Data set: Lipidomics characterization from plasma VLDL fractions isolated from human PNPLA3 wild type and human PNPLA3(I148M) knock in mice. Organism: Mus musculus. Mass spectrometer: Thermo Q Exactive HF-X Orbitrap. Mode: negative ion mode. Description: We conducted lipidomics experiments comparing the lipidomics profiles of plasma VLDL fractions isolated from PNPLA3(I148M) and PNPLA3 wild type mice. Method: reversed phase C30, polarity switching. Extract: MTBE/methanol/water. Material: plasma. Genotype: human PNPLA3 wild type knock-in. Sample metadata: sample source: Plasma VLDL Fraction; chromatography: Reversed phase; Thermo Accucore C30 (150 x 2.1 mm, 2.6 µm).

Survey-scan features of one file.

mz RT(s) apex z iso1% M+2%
219.109 1394 8.2e4 - - -
544.967 1395 9.9e4 - - -
551.542 1395 7.0e4 - - -
677.683 1396 9.2e4 - - -
486.952 1396 7.8e4 - - -
327.093 1397 8.4e4 - - -
567.537 1397 8.0e4 - - -
752.722 1397 7.8e4 - - -
542.486 1397 7.6e4 - - -
243.103 1398 1.0e5 - - -
297.082 1398 7.5e4 - - -
229.108 1398 7.5e4 - - -
469.914 1398 7.4e4 - - -
403.093 1399 2.1e5 - - -
852.965 1399 1.2e5 - - -
456.898 1399 8.8e4 - - -
237.088 1399 7.8e4 - - -
646.857 1399 7.8e4 - - -
269.140 1400 9.1e4 - - -
325.034 1400 7.3e4 - - -
285.967 1401 1.1e5 - - -
323.036 1401 9.4e4 - - -
457.166 1401 8.5e4 - - -
249.010 1401 1.9e5 - - -
249.118 1401 1.2e5 - - -
586.838 1401 1.2e5 - - -
375.164 1401 9.4e4 - - -
253.089 1401 8.9e4 - - -
490.859 1401 6.5e4 - - -
618.868 1402 8.2e4 - - -
568.891 1402 6.0e4 - - -
401.926 1403 7.5e4 - - -
713.622 1404 1.1e5 - - -
229.051 1404 1.1e5 - - -
292.090 1404 9.7e4 - - -
724.690 1404 8.9e4 - - -
542.855 1404 8.8e4 - - -
358.087 1404 8.8e4 - - -
507.876 1404 6.2e4 - - -
246.121 1405 1.0e5 - - -
383.353 1405 7.9e4 - - -
719.587 1406 9.4e4 - - -
529.472 1406 7.9e4 - - -
267.010 1407 1.3e5 - - -
294.179 1407 1.1e5 - - -
250.159 1407 9.2e4 - - -
508.893 1407 8.4e4 - - -
301.525 1407 8.3e4 - - -
231.048 1407 7.9e4 - - -
348.870 1408 1.5e5 - - -
506.872 1408 9.7e4 - - -
468.451 1408 9.4e4 - - -
247.796 1409 9.2e4 - - -
454.436 1409 7.0e4 - - -
276.104 1410 9.4e4 - - -
247.094 1411 1.0e5 - - -
237.088 1411 7.8e4 - - -
264.934 1411 7.8e4 - - -
399.150 1411 6.9e4 - - -
230.041 1412 1.0e5 - - -
710.651 1412 7.9e4 - - -
224.812 1413 1.8e5 - - -
586.903 1413 1.1e5 - - -
625.577 1413 1.0e5 - - -
300.131 1413 8.5e4 - - -
588.835 1413 7.6e4 - - -
492.856 1414 7.0e4 - - -
346.872 1415 1.5e5 - - -
248.730 1415 1.2e5 - - -
578.869 1415 1.0e5 - - -
248.828 1416 1.3e5 - - -
702.588 1416 1.0e5 - - -
249.214 1416 7.9e4 - - -
310.931 1417 1.2e5 - - -
500.906 1417 1.1e5 - - -
341.158 1417 7.2e4 - - -
542.855 1417 6.3e4 - - -
399.960 1418 1.1e5 - - -
454.435 1418 6.2e4 - - -
798.607 1419 1.4e5 - - -
285.967 1419 9.1e4 - - -
472.936 1419 8.4e4 - - -
300.976 1419 8.3e4 - - -
264.934 1419 7.1e4 - - -
446.906 1419 5.8e4 - - -
229.050 1420 1.4e5 - - -
570.890 1420 1.2e5 - - -
713.621 1420 9.6e4 - - -
852.965 1420 9.3e4 - - -
535.935 1421 7.2e4 - - -
301.525 1422 7.7e4 - - -
458.895 1422 6.9e4 - - -
361.148 1422 6.7e4 - - -
586.904 1422 9.3e4 - - -
402.985 1422 8.0e4 - - -
247.796 1423 9.0e4 - - -
202.918 1423 7.8e4 - - -
793.630 1424 1.4e5 - - -
243.060 1424 1.0e5 - - -
221.154 1424 1.0e5 - - -
557.834 1424 1.0e5 - - -
250.159 1424 9.7e4 - - -
269.140 1424 7.2e4 - - -
346.872 1425 1.5e5 - - -
348.870 1425 1.0e5 - - -
724.689 1425 9.6e4 - - -
507.877 1425 9.5e4 - - -
227.115 1425 9.2e4 - - -
594.964 1426 1.1e5 - - -
267.010 1426 9.1e4 - - -
286.116 1426 8.6e4 - - -
508.895 1426 8.0e4 - - -
401.926 1426 6.3e4 - - -
224.815 1427 1.7e5 - - -
333.938 1427 9.9e4 - - -
625.576 1428 1.2e5 - - -
492.856 1428 1.0e5 - - -
486.423 1428 9.0e4 - - -
357.228 1428 7.9e4 - - -
644.961 1428 6.3e4 - - -
840.946 1429 1.2e5 - - -
471.146 1429 6.6e4 - - -
219.109 1429 5.9e4 - - -
456.898 1429 1.0e5 - - -
250.964 1429 9.9e4 - - -
472.936 1429 8.7e4 - - -
807.781 1429 8.6e4 - - -
551.541 1430 9.9e4 - - -
514.921 1430 9.4e4 - - -
427.156 1430 9.3e4 - - -
506.873 1430 5.2e4 - - -
567.537 1431 8.4e4 - - -
341.158 1431 7.8e4 - - -
339.200 1431 7.1e4 - - -
455.152 1432 1.6e5 - - -
248.937 1432 1.5e5 - - -
620.865 1432 1.2e5 - - -
225.897 1433 1.2e5 - - -
262.124 1433 1.2e5 - - -
367.907 1433 1.0e5 - - -
544.967 1433 9.6e4 - - -
593.589 1433 8.5e4 - - -
535.935 1433 8.4e4 - - -
522.911 1433 7.3e4 - - -
329.099 1433 5.5e4 - - -
696.659 1434 1.3e5 - - -
625.578 1434 8.6e4 - - -
485.162 1434 8.3e4 - - -
247.795 1435 1.1e5 - - -
588.835 1435 8.4e4 - - -
310.931 1436 1.4e5 - - -
262.990 1436 9.9e4 - - -
835.812 1436 7.2e4 - - -
736.586 1436 1.1e5 1 70 -
378.919 1436 1.0e5 - - -
439.889 1436 1.0e5 - - -
511.474 1436 8.8e4 - - -
752.722 1436 7.9e4 - - -
458.895 1437 1.1e5 - - -
250.159 1437 1.1e5 - - -
578.870 1437 8.6e4 - - -
454.436 1437 8.3e4 - - -
557.834 1438 1.5e5 - - -
247.094 1438 9.9e4 - - -
429.135 1438 8.4e4 - - -
315.142 1439 9.3e4 - - -
713.620 1439 9.0e4 - - -
362.876 1439 8.7e4 - - -
400.109 1439 8.3e4 - - -
467.948 1440 1.1e5 - - -
719.587 1440 8.5e4 - - -
727.600 1440 6.8e4 - - -
249.009 1441 1.7e5 - - -
572.888 1441 1.3e5 - - -
756.946 1442 1.1e5 - - -
344.091 1442 1.0e5 - - -
327.093 1442 1.0e5 - - -
371.169 1442 8.4e4 - - -
348.870 1443 1.7e5 - - -
249.014 1443 1.0e5 - - -
385.939 1443 9.9e4 - - -
249.118 1443 9.8e4 - - -
551.542 1443 9.1e4 - - -
247.796 1443 8.4e4 - - -
221.154 1443 6.7e4 - - -
556.872 1443 1.0e5 - - -
257.125 1443 7.6e4 - - -
248.730 1444 1.1e5 - - -
457.167 1444 1.1e5 - - -
304.127 1444 8.4e4 - - -
486.424 1444 8.1e4 - - -
227.115 1444 6.8e4 - - -
484.955 1445 1.4e5 - - -
426.951 1445 1.0e5 - - -
542.486 1445 1.0e5 - - -
586.838 1445 9.8e4 - - -
852.964 1445 9.1e4 - - -
584.906 1445 8.2e4 - - -
202.918 1445 8.0e4 - - -
402.984 1445 7.6e4 - - -
257.939 1446 1.1e5 - - -
606.849 1446 1.1e5 - - -
262.989 1447 1.0e5 - - -
264.934 1447 9.9e4 - - -
840.946 1447 9.2e4 - - -
466.945 1448 1.0e5 - - -
492.856 1448 7.5e4 - - -
439.889 1449 1.1e5 - - -
323.036 1449 9.1e4 - - -
486.952 1449 7.8e4 - - -
212.979 1450 2.2e5 - - -
779.749 1450 9.6e4 - - -
286.116 1450 8.8e4 - - -
752.721 1450 8.5e4 - - -
327.143 1450 5.8e4 - - -
249.023 1450 9.4e4 - - -
346.872 1450 9.0e4 - - -
620.864 1450 8.8e4 - - -
568.891 1450 7.6e4 - - -
508.894 1450 6.6e4 - - -
536.929 1450 6.3e4 - - -
544.967 1451 1.0e5 - - -
399.150 1451 8.1e4 - - -
243.060 1452 1.3e5 - - -
344.091 1452 1.2e5 - - -
229.051 1452 1.1e5 - - -
219.098 1452 9.7e4 - - -
249.118 1452 8.9e4 - - -
724.690 1453 1.1e5 - - -
535.936 1453 8.9e4 - - -
231.048 1453 8.7e4 - - -
237.088 1453 6.2e4 - - -
262.124 1454 1.2e5 - - -
472.936 1454 1.1e5 - - -
763.605 1454 8.5e4 - - -
507.208 1455 2.1e5 - - -
569.514 1455 1.8e5 - - -
556.873 1455 7.8e4 - - -
386.130 1456 1.1e5 - - -
384.083 1456 9.9e4 - - -
710.650 1456 8.9e4 - - -
301.524 1456 7.7e4 - - -
403.159 1456 7.4e4 - - -
250.159 1457 1.1e5 - - -
458.895 1457 9.3e4 - - -
521.915 1457 9.3e4 - - -
310.931 1458 1.3e5 - - -
248.730 1458 1.2e5 - - -
247.796 1458 1.0e5 - - -
293.103 1458 1.0e5 - - -
317.966 1459 1.1e5 - - -
426.951 1459 1.1e5 - - -
578.869 1459 1.0e5 - - -
378.919 1459 9.7e4 - - -
608.847 1459 8.5e4 - - -
466.945 1459 8.1e4 - - -
219.098 1459 7.4e4 - - -
594.964 1460 1.3e5 - - -
427.156 1460 1.1e5 - - -
511.474 1460 9.9e4 - - -
243.103 1460 9.5e4 - - -
250.964 1460 8.5e4 - - -
400.109 1460 7.6e4 - - -
212.910 1460 6.4e4 - - -
294.953 1461 1.0e5 - - -
331.113 1461 9.9e4 - - -
367.907 1461 8.8e4 - - -
276.104 1461 8.1e4 - - -
510.498 1461 5.7e4 - - -
346.872 1462 1.1e5 - - -
257.939 1462 1.1e5 - - -
625.577 1462 1.0e5 - - -
606.849 1462 9.4e4 - - -
557.503 1462 7.7e4 - - -
456.898 1462 6.8e4 - - -
247.094 1463 1.4e5 - - -
508.894 1463 7.6e4 - - -
492.856 1464 9.4e4 - - -
490.859 1464 7.2e4 - - -
402.985 1464 6.2e4 - - -
736.586 1464 9.0e4 - - -
401.926 1465 8.0e4 - - -
507.876 1465 7.0e4 - - -
538.926 1465 5.8e4 - - -
384.949 1466 1.4e5 - - -
719.588 1466 1.1e5 - - -
500.907 1466 1.0e5 - - -
622.862 1466 7.1e4 - - -
485.162 1466 6.6e4 - - -
300.131 1466 6.5e4 - - -
597.546 1467 1.4e5 - - -
618.867 1467 9.4e4 - - -
208.049 1467 7.5e4 - - -
300.976 1467 7.5e4 - - -
454.436 1468 9.7e4 - - -
807.781 1468 8.4e4 - - -
358.087 1468 7.9e4 - - -
442.895 1469 1.5e5 - - -
467.948 1469 9.9e4 - - -
375.164 1470 1.0e5 - - -
510.882 1470 9.0e4 - - -
341.108 1470 8.2e4 - - -
588.835 1470 7.8e4 - - -
584.906 1470 7.5e4 - - -
224.812 1471 2.0e5 - - -
262.124 1471 1.3e5 - - -
257.126 1471 9.8e4 - - -
620.864 1471 9.5e4 - - -
702.588 1471 9.4e4 - - -
265.148 1471 8.9e4 - - -
249.010 1471 1.8e5 - - -
294.953 1471 1.2e5 - - -
367.907 1471 1.2e5 - - -
468.451 1471 9.0e4 - - -
793.630 1472 1.1e5 - - -
314.109 1472 9.9e4 - - -
378.919 1472 8.6e4 - - -
435.894 1472 7.8e4 - - -
227.115 1472 7.1e4 - - -
221.154 1472 7.0e4 - - -
551.541 1473 1.0e5 - - -
225.897 1473 9.0e4 - - -
310.931 1474 1.5e5 - - -
696.659 1474 1.2e5 - - -
267.010 1474 1.1e5 - - -
496.483 1474 7.6e4 - - -
514.455 1475 1.1e5 - - -
264.095 1476 7.8e4 - - -
241.095 1477 1.1e5 - - -
586.904 1477 9.5e4 - - -
385.135 1477 7.6e4 - - -
224.816 1478 1.8e5 - - -
439.889 1478 1.0e5 - - -
257.125 1478 9.5e4 - - -
255.110 1478 7.6e4 - - -
604.852 1478 6.9e4 - - -
249.119 1478 1.1e5 - - -
317.082 1478 7.9e4 - - -
362.876 1479 1.0e5 - - -
262.990 1479 8.1e4 - - -
250.964 1480 9.7e4 - - -
586.838 1480 8.2e4 - - -
224.811 1481 1.8e5 - - -
213.099 1481 1.1e5 - - -
257.939 1481 1.1e5 - - -
248.830 1482 1.3e5 - - -
840.946 1482 9.2e4 - - -
262.075 1483 2.1e5 - - -
294.179 1483 1.2e5 - - -
249.214 1483 1.0e5 - - -
221.154 1483 9.0e4 - - -
208.049 1483 7.6e4 - - -
334.997 1483 6.8e4 - - -
253.089 1484 8.8e4 - - -
440.420 1484 7.9e4 - - -
653.609 1484 7.1e4 - - -
482.466 1485 9.9e4 - - -
544.967 1485 8.7e4 - - -
429.136 1485 8.2e4 - - -
713.621 1485 1.2e5 - - -
346.872 1486 1.5e5 - - -
743.596 1486 1.4e5 - - -
250.159 1486 1.0e5 - - -
247.796 1486 1.0e5 - - -
344.091 1486 1.0e5 - - -
267.011 1486 9.6e4 - - -
282.087 1486 9.0e4 - - -
348.870 1486 8.2e4 - - -
381.151 1486 7.5e4 - - -
258.121 1486 7.3e4 - - -
467.948 1486 6.8e4 - - -
333.938 1487 1.4e5 - - -
383.354 1487 6.3e4 - - -
421.942 1487 5.8e4 - - -
620.865 1488 1.1e5 - - -
570.890 1488 1.1e5 - - -
262.990 1488 8.8e4 - - -
243.060 1489 1.0e5 - - -
231.048 1489 8.8e4 - - -
365.135 1489 6.0e4 - - -
236.106 1490 1.1e5 - - -
542.486 1490 1.0e5 - - -
244.107 1490 1.0e5 - - -
514.921 1490 9.1e4 - - -
264.934 1490 7.7e4 - - -
572.888 1491 1.2e5 - - -
287.069 1492 1.3e5 - - -
230.041 1492 1.0e5 - - -
586.904 1492 1.0e5 - - -
257.126 1492 9.9e4 - - -
384.084 1492 9.2e4 - - -
544.967 1492 9.0e4 - - -
219.098 1492 8.9e4 - - -
248.730 1493 1.2e5 - - -
490.962 1493 8.9e4 - - -
255.110 1494 9.4e4 - - -
727.600 1494 9.4e4 - - -
593.589 1494 6.0e4 - - -
458.895 1495 8.4e4 - - -
249.117 1496 1.1e5 - - -
